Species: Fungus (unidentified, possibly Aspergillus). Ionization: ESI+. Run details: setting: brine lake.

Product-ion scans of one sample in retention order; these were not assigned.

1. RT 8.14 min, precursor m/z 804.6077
804.6075:100 787.5779:12 754.4706:7 711.5245:12 531.2600:7 529.2906:8 309.1915:8 301.2738:45 265.1657:7 257.2480:14

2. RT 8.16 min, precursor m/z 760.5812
760.5803:100 744.5583:8 743.5526:16 667.5012:15 352.8974:14 309.1913:9 302.2776:10 301.2740:44 265.1649:7 257.2484:18

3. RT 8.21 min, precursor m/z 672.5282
672.5274:55 656.5058:9 655.4996:19 580.4494:12 579.4474:13 302.2775:22 301.2741:100 265.1655:19 258.2516:10 257.2474:43

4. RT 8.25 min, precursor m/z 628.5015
628.5004:27 625.5524:11 611.4727:22 535.4211:17 367.2324:11 302.2778:18 301.2743:100 265.1646:16 258.2520:10 257.2478:38

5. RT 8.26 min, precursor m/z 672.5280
672.5276:74 656.5044:14 655.5007:27 579.4484:14 322.3090:15 309.1909:16 302.2773:26 301.2742:100 265.1663:17 257.2481:40

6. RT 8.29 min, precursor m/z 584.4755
582.5825:37 581.5643:29 580.5794:40 567.4475:20 323.2068:21 301.2742:100 282.2795:52 265.1649:25 258.2521:17 257.2482:66

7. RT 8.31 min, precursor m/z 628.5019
628.4993:31 625.5550:12 611.4728:22 367.2335:17 357.1488:11 309.1920:12 302.2769:26 301.2738:100 265.1654:11 257.2478:30

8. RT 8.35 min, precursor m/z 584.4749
582.5836:72 581.5686:27 580.5786:70 567.4468:23 491.3941:25 323.2070:27 301.2734:96 282.2791:100 258.2498:22 257.2480:71

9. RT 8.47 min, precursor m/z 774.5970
774.5969:100 757.5687:12 624.4794:7 623.4742:20 309.1915:13 302.2773:17 301.2741:63 265.1653:12 258.2516:7 257.2482:29

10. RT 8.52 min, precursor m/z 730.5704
730.5695:86 713.5421:16 579.4478:19 353.2179:9 309.1913:13 302.2776:20 301.2743:100 265.1652:14 258.2518:10 257.2480:40

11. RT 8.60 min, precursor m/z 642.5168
642.5172:31 640.5852:14 491.3948:24 323.2068:17 302.2780:20 301.2742:100 283.2639:13 265.1652:17 258.2517:14 257.2481:58

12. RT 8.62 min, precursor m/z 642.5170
642.5161:23 639.5680:15 625.4894:17 491.3947:21 323.2070:16 302.2773:23 301.2746:100 265.1655:18 258.2514:17 257.2482:64
